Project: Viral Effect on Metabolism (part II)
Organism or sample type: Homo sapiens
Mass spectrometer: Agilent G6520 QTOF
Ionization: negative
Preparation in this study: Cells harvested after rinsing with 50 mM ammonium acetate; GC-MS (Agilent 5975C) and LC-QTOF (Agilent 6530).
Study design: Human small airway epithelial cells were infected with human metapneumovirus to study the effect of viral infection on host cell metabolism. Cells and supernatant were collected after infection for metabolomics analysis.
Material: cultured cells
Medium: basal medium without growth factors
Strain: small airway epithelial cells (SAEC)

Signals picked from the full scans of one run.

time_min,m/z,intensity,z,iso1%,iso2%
6.95,307.016,1.0e3,-,-,-
6.95,145.033,7.8e2,-,-,-
6.95,282.250,7.7e2,-,-,-
6.96,195.038,7.5e2,-,-,-
6.98,194.937,1.6e3,-,-,-
6.98,194.905,1.4e3,-,-,-
6.98,173.958,1.3e3,-,-,-
7.00,581.365,8.2e2,-,-,-
7.01,307.011,1.1e3,-,-,-
7.01,448.262,9.2e2,-,-,-
7.01,244.981,8.7e2,-,-,-
7.03,119.135,1.3e3,-,-,-
7.03,234.999,9.8e2,-,-,-
7.03,339.200,8.8e2,-,-,-
7.05,186.972,9.5e2,-,-,-
7.05,114.926,9.0e2,-,-,-
7.05,176.929,7.5e2,-,-,-
7.06,419.237,7.6e2,-,-,-
7.08,271.008,1.2e3,-,-,-
7.10,174.956,1.4e3,-,-,-
7.10,185.154,9.1e2,-,-,-
7.10,194.059,8.5e2,-,-,-
7.10,285.265,7.4e2,-,-,-
7.11,544.961,1.5e3,-,-,-
7.13,287.100,1.0e3,-,-,-
7.13,294.980,7.9e2,-,-,-
7.15,345.088,1.1e3,-,-,-
7.15,291.100,1.0e3,-,-,-
7.16,286.911,9.5e2,-,-,-
7.16,345.092,7.4e2,-,-,-
7.18,432.263,8.0e2,-,-,-
7.20,297.154,8.3e2,-,-,-
7.21,867.003,9.1e2,-,-,-
7.23,327.013,8.9e2,-,-,-
7.23,186.975,8.6e2,-,-,-
7.25,194.937,1.6e3,-,-,-
7.25,305.024,8.8e2,-,-,-
7.26,269.247,1.5e3,-,-,-
7.26,212.073,9.5e2,-,-,-
7.28,194.906,1.1e3,-,-,-
7.28,969.001,1.1e3,-,-,-
7.28,116.996,8.7e2,-,-,-
7.28,217.008,8.1e2,-,-,-
7.28,263.105,7.9e2,-,-,-
7.28,276.049,7.6e2,-,-,-
7.30,165.021,1.1e3,-,-,-
7.30,174.956,1.1e3,-,-,-
7.31,365.109,8.6e2,-,-,-
7.31,254.220,7.7e2,-,-,-
7.33,156.954,1.0e3,-,-,-
7.35,248.052,1.6e3,-,-,-
7.35,194.986,1.4e3,-,-,-
7.35,307.019,1.1e3,-,-,-
7.35,271.011,1.0e3,-,-,-
7.35,882.996,9.8e2,-,-,-
7.35,345.089,9.7e2,-,-,-
7.36,194.059,8.2e2,-,-,-
7.38,211.063,1.4e3,-,-,-
7.38,220.064,1.1e3,-,-,-
7.38,352.852,8.8e2,-,-,-
7.40,273.008,7.6e2,-,-,-
7.41,210.921,1.2e3,-,-,-
7.41,257.238,9.4e2,-,-,-
7.43,606.000,9.5e2,-,-,-
7.43,305.028,7.9e2,-,-,-
7.45,265.147,1.2e3,-,-,-
7.46,499.968,8.4e2,-,-,-
7.46,339.196,7.9e2,-,-,-
7.46,286.046,7.7e2,-,-,-
7.48,258.921,1.0e3,-,-,-
7.48,388.818,7.8e2,-,-,-
7.48,276.049,7.4e2,-,-,-
7.50,155.947,9.9e2,-,-,-
7.50,414.252,8.9e2,-,-,-
7.53,188.939,1.6e3,-,-,-
7.53,352.856,1.3e3,-,-,-
7.53,447.273,1.1e3,-,-,-
7.55,228.160,1.6e3,-,-,-
7.55,294.985,8.4e2,-,-,-
7.56,188.941,1.2e3,-,-,-
7.56,235.000,8.3e2,-,-,-
7.60,194.906,1.4e3,-,-,-
7.60,433.293,1.3e3,-,-,-
7.60,289.074,9.4e2,-,-,-
7.61,194.938,1.6e3,-,-,-
7.63,257.045,1.4e3,-,-,-
7.63,459.313,8.4e2,-,-,-
7.65,261.057,1.6e3,-,-,-
7.65,530.965,1.1e3,-,-,-
7.65,291.104,1.0e3,-,-,-
7.65,116.997,9.6e2,-,-,-
7.65,194.056,9.1e2,-,-,-
7.65,580.962,8.6e2,-,-,-
7.65,305.032,7.9e2,-,-,-
7.68,307.010,1.2e3,-,-,-
7.68,183.009,1.2e3,-,-,-
7.68,194.985,1.1e3,-,-,-
7.68,433.288,9.7e2,-,-,-
7.70,250.032,7.9e2,-,-,-
7.73,474.971,8.2e2,-,-,-
7.73,263.100,8.1e2,-,-,-
7.75,265.026,1.3e3,-,-,-
7.75,262.075,8.6e2,-,-,-
7.75,289.070,8.4e2,-,-,-
7.75,178.046,7.9e2,-,-,-
7.75,956.968,7.5e2,-,-,-
7.76,269.248,1.4e3,-,-,-
7.76,318.148,1.1e3,-,-,-
7.76,447.268,8.5e2,-,-,-
7.76,276.047,7.4e2,-,-,-
7.78,327.017,1.1e3,-,-,-
7.80,248.050,1.4e3,-,-,-
7.81,271.008,1.1e3,-,-,-
7.81,265.029,1.0e3,-,-,-
7.81,432.262,8.7e2,-,-,-
7.81,213.186,8.4e2,-,-,-
7.85,316.062,7.7e2,-,-,-
7.86,291.097,1.1e3,-,-,-
7.90,215.036,1.6e3,-,-,-
7.90,155.947,1.1e3,-,-,-
7.90,271.013,8.9e2,-,-,-
7.90,212.074,7.4e2,-,-,-
7.91,354.853,9.2e2,-,-,-
7.91,956.974,8.2e2,-,-,-
7.93,183.010,9.9e2,-,-,-
7.93,606.000,9.3e2,-,-,-
7.96,480.968,1.3e3,-,-,-
7.96,152.034,7.8e2,-,-,-
7.98,327.012,1.2e3,-,-,-
7.98,156.952,1.0e3,-,-,-
7.98,165.021,9.9e2,-,-,-
7.98,352.038,9.5e2,-,-,-
7.98,287.102,7.6e2,-,-,-
8.00,248.048,1.5e3,-,-,-
8.01,258.919,1.1e3,-,-,-
8.01,186.975,8.9e2,-,-,-
8.01,217.004,8.1e2,-,-,-
8.03,257.044,1.1e3,-,-,-
8.03,234.996,8.5e2,-,-,-
8.03,286.045,7.6e2,-,-,-
8.03,94.981,7.6e2,-,-,-
8.05,344.988,1.0e3,-,-,-
8.05,449.971,9.0e2,-,-,-
8.05,185.154,8.5e2,-,-,-
8.06,339.198,8.2e2,-,-,-
8.08,248.052,1.4e3,-,-,-
8.08,365.261,1.1e3,-,-,-
8.10,250.034,9.2e2,-,-,-
8.10,315.254,7.4e2,-,-,-
8.11,984.999,8.1e2,-,-,-
8.15,285.264,7.5e2,-,-,-
8.16,605.994,1.1e3,-,-,-
8.16,407.278,7.6e2,-,-,-
8.18,269.045,1.2e3,-,-,-
8.18,341.025,1.1e3,-,-,-
8.18,448.260,8.1e2,-,-,-
8.20,1041.042,1.6e3,-,-,-
8.20,344.983,1.3e3,-,-,-
8.20,311.169,1.2e3,-,-,-
8.20,347.011,1.1e3,-,-,-
8.20,265.025,9.8e2,-,-,-
8.20,997.015,9.6e2,-,-,-
8.21,258.920,1.0e3,-,-,-
8.21,944.939,8.8e2,-,-,-
8.23,352.037,9.2e2,-,-,-
8.25,269.247,1.2e3,-,-,-
8.25,291.103,1.0e3,-,-,-
8.26,289.074,1.1e3,-,-,-
8.26,192.901,7.7e2,-,-,-
8.28,174.956,1.1e3,-,-,-
8.28,262.072,1.0e3,-,-,-
8.30,287.104,9.9e2,-,-,-
8.30,244.983,8.1e2,-,-,-
8.30,706.998,7.7e2,-,-,-
8.33,307.014,1.1e3,-,-,-
8.33,244.987,1.0e3,-,-,-
8.33,263.102,9.0e2,-,-,-
8.35,291.099,1.1e3,-,-,-
8.35,287.099,9.1e2,-,-,-
8.36,447.272,1.1e3,-,-,-
8.40,881.023,1.4e3,-,-,-
8.40,275.106,1.4e3,-,-,-
8.40,186.973,8.9e2,-,-,-
8.43,448.260,8.5e2,-,-,-
8.45,334.143,8.2e2,-,-,-
8.46,250.032,9.6e2,-,-,-
8.46,261.126,8.4e2,-,-,-
8.46,419.238,7.7e2,-,-,-
8.46,305.029,7.4e2,-,-,-
8.48,269.249,1.1e3,-,-,-
8.51,432.266,9.5e2,-,-,-
8.51,448.265,8.4e2,-,-,-
8.55,269.042,1.0e3,-,-,-
8.55,352.856,9.8e2,-,-,-
8.55,165.020,9.4e2,-,-,-
8.55,461.287,8.5e2,-,-,-
8.55,351.095,8.2e2,-,-,-
8.56,275.103,1.4e3,-,-,-
8.56,194.056,9.6e2,-,-,-
8.58,344.983,1.4e3,-,-,-
8.58,132.996,1.1e3,-,-,-
8.61,262.073,1.1e3,-,-,-
8.61,316.062,1.0e3,-,-,-
8.63,444.972,1.6e3,-,-,-
8.63,207.200,1.2e3,-,-,-
8.66,208.935,1.4e3,-,-,-
8.66,341.029,1.3e3,-,-,-
8.66,386.818,1.1e3,-,-,-
8.66,165.021,1.1e3,-,-,-
8.66,291.101,9.1e2,-,-,-
8.68,365.265,1.3e3,-,-,-
8.68,194.986,1.3e3,-,-,-
8.68,325.183,1.3e3,-,-,-
8.68,307.012,1.2e3,-,-,-
8.70,234.999,1.2e3,-,-,-
8.70,305.026,8.6e2,-,-,-
8.70,250.037,8.3e2,-,-,-
8.71,276.049,1.1e3,-,-,-
8.71,202.057,8.1e2,-,-,-
8.71,294.981,7.9e2,-,-,-
8.73,212.073,8.3e2,-,-,-
8.75,265.027,1.5e3,-,-,-
8.75,347.084,7.9e2,-,-,-
8.76,208.936,1.6e3,-,-,-
8.76,210.924,1.0e3,-,-,-
8.76,174.958,9.3e2,-,-,-
8.76,423.094,8.1e2,-,-,-
8.78,327.016,1.6e3,-,-,-
8.78,258.920,1.2e3,-,-,-
8.80,196.996,9.0e2,-,-,-
8.80,286.911,8.9e2,-,-,-
8.85,480.969,1.2e3,-,-,-
8.85,344.984,1.1e3,-,-,-
8.85,194.983,1.1e3,-,-,-
8.85,352.033,8.8e2,-,-,-
8.88,244.984,9.1e2,-,-,-
8.88,354.853,7.4e2,-,-,-
8.90,144.991,8.6e2,-,-,-
8.91,365.260,1.3e3,-,-,-
8.93,263.042,1.6e3,-,-,-
8.95,234.048,1.4e3,-,-,-
8.96,352.036,1.0e3,-,-,-
8.96,447.267,9.5e2,-,-,-
8.98,194.986,1.4e3,-,-,-
9.01,213.186,8.2e2,-,-,-
9.03,257.240,9.1e2,-,-,-
9.05,286.102,1.6e3,-,-,-
9.05,220.064,1.1e3,-,-,-
9.05,258.921,9.5e2,-,-,-
9.05,138.019,9.1e2,-,-,-
9.06,289.075,9.3e2,-,-,-
9.06,114.927,9.2e2,-,-,-
9.06,318.149,8.9e2,-,-,-
9.08,248.052,1.3e3,-,-,-
9.08,605.996,1.2e3,-,-,-
9.08,334.145,8.3e2,-,-,-
9.10,444.971,1.4e3,-,-,-
9.10,307.017,8.4e2,-,-,-
9.10,475.297,7.6e2,-,-,-
9.11,388.811,8.3e2,-,-,-
9.13,257.046,1.4e3,-,-,-
9.15,186.974,8.7e2,-,-,-
9.18,365.261,1.2e3,-,-,-
9.18,261.124,9.0e2,-,-,-
9.18,294.982,8.8e2,-,-,-
9.18,388.128,7.4e2,-,-,-
9.20,98.952,1.2e3,-,-,-
9.20,262.076,1.0e3,-,-,-
9.20,210.920,8.9e2,-,-,-
9.20,132.011,8.3e2,-,-,-
9.21,311.170,1.1e3,-,-,-
9.21,119.975,8.2e2,-,-,-
9.25,244.984,1.1e3,-,-,-
9.25,234.997,7.9e2,-,-,-
9.28,388.135,7.6e2,-,-,-
9.30,132.997,1.2e3,-,-,-
9.30,351.094,1.0e3,-,-,-
9.30,327.018,8.8e2,-,-,-
9.30,377.184,8.8e2,-,-,-
9.30,459.303,7.6e2,-,-,-
9.31,234.047,1.2e3,-,-,-
9.31,165.021,1.1e3,-,-,-
9.31,269.248,1.0e3,-,-,-
9.31,291.104,9.4e2,-,-,-
9.31,339.196,7.7e2,-,-,-
9.33,244.988,1.2e3,-,-,-
9.33,271.006,1.2e3,-,-,-
9.33,287.099,8.2e2,-,-,-
9.35,194.938,1.6e3,-,-,-
9.36,275.105,1.5e3,-,-,-
9.36,304.168,1.0e3,-,-,-
9.36,265.147,9.2e2,-,-,-
9.36,316.064,8.1e2,-,-,-
9.38,196.997,8.6e2,-,-,-
9.40,273.002,8.0e2,-,-,-
9.40,361.191,7.4e2,-,-,-
9.41,344.984,1.2e3,-,-,-
9.41,530.964,1.1e3,-,-,-
9.41,198.964,7.5e2,-,-,-
9.43,448.261,1.1e3,-,-,-
9.43,138.021,9.1e2,-,-,-
9.43,116.997,8.7e2,-,-,-
9.43,388.813,8.2e2,-,-,-
9.45,844.942,1.1e3,-,-,-
9.45,580.961,8.3e2,-,-,-
9.46,291.101,1.0e3,-,-,-
9.46,289.070,1.0e3,-,-,-
9.48,156.951,1.0e3,-,-,-
9.48,263.104,9.9e2,-,-,-
9.50,347.008,8.2e2,-,-,-
9.50,365.110,7.8e2,-,-,-
9.51,276.049,1.0e3,-,-,-
9.53,263.040,1.4e3,-,-,-
9.55,388.817,8.6e2,-,-,-
9.56,680.954,7.6e2,-,-,-
9.58,132.996,9.9e2,-,-,-
9.58,390.247,7.4e2,-,-,-
9.60,210.918,1.0e3,-,-,-
9.60,145.034,8.4e2,-,-,-
9.60,372.114,7.7e2,-,-,-
9.61,215.034,1.4e3,-,-,-
9.61,254.138,8.0e2,-,-,-
9.63,205.055,1.3e3,-,-,-
9.63,419.241,8.2e2,-,-,-
9.63,473.287,8.1e2,-,-,-
9.65,202.052,1.2e3,-,-,-
9.65,470.246,7.8e2,-,-,-
9.65,530.970,7.6e2,-,-,-
9.66,341.027,9.1e2,-,-,-
9.66,186.975,8.6e2,-,-,-
9.66,176.930,8.4e2,-,-,-
9.68,307.013,8.8e2,-,-,-
9.68,388.140,8.6e2,-,-,-
9.68,347.012,7.7e2,-,-,-
9.68,249.973,7.4e2,-,-,-
9.70,215.036,1.6e3,-,-,-
9.70,183.007,1.0e3,-,-,-
9.71,210.919,1.3e3,-,-,-
9.71,354.854,9.3e2,-,-,-
9.71,372.111,9.1e2,-,-,-
9.71,271.013,8.7e2,-,-,-
9.73,257.046,1.4e3,-,-,-
9.73,194.936,1.4e3,-,-,-
9.73,220.888,1.2e3,-,-,-
9.73,194.983,8.4e2,-,-,-
9.73,449.288,8.0e2,-,-,-
9.75,225.082,1.1e3,-,-,-
9.76,220.065,1.1e3,-,-,-
9.78,365.260,1.1e3,-,-,-
9.78,261.125,8.4e2,-,-,-
9.80,388.134,1.0e3,-,-,-
9.80,391.239,7.7e2,-,-,-
9.81,269.245,8.9e2,-,-,-
9.81,487.285,7.6e2,-,-,-
9.81,305.028,7.4e2,-,-,-
9.83,128.035,9.6e2,-,-,-
9.85,352.040,8.6e2,-,-,-
9.86,116.997,8.7e2,-,-,-
9.88,844.946,1.0e3,-,-,-
9.90,286.103,1.4e3,-,-,-
9.90,254.141,7.8e2,-,-,-
9.91,225.080,1.5e3,-,-,-
9.91,318.148,1.0e3,-,-,-
9.91,271.014,9.8e2,-,-,-
9.93,174.955,1.1e3,-,-,-
9.93,435.273,8.0e2,-,-,-
9.93,217.004,7.8e2,-,-,-
9.95,183.008,9.3e2,-,-,-
9.95,275.054,9.0e2,-,-,-
9.96,447.275,1.4e3,-,-,-
9.96,112.985,1.3e3,-,-,-
9.96,262.074,8.6e2,-,-,-
9.96,307.017,8.4e2,-,-,-
9.96,591.335,8.4e2,-,-,-
9.98,276.049,9.8e2,-,-,-
10.00,432.262,1.3e3,-,-,-
10.00,294.981,7.9e2,-,-,-
10.01,248.048,1.5e3,-,-,-
10.01,196.995,1.1e3,-,-,-
10.03,235.001,9.1e2,-,-,-
10.03,220.068,8.5e2,-,-,-
10.05,244.985,8.3e2,-,-,-
10.08,339.035,1.6e3,-,-,-
10.08,205.053,1.4e3,-,-,-
10.08,418.249,8.2e2,-,-,-
10.08,347.083,8.1e2,-,-,-
10.08,304.168,7.7e2,-,-,-
10.08,196.999,7.5e2,-,-,-
10.10,461.292,1.1e3,-,-,-
10.10,354.854,8.0e2,-,-,-
10.11,262.076,9.3e2,-,-,-
10.13,390.252,9.8e2,-,-,-
10.15,365.256,1.1e3,-,-,-
10.16,263.042,1.3e3,-,-,-
10.16,459.307,9.9e2,-,-,-
10.16,365.107,8.9e2,-,-,-
10.18,263.105,9.8e2,-,-,-
10.20,286.101,1.2e3,-,-,-
10.20,470.250,1.1e3,-,-,-
10.20,325.181,8.3e2,-,-,-
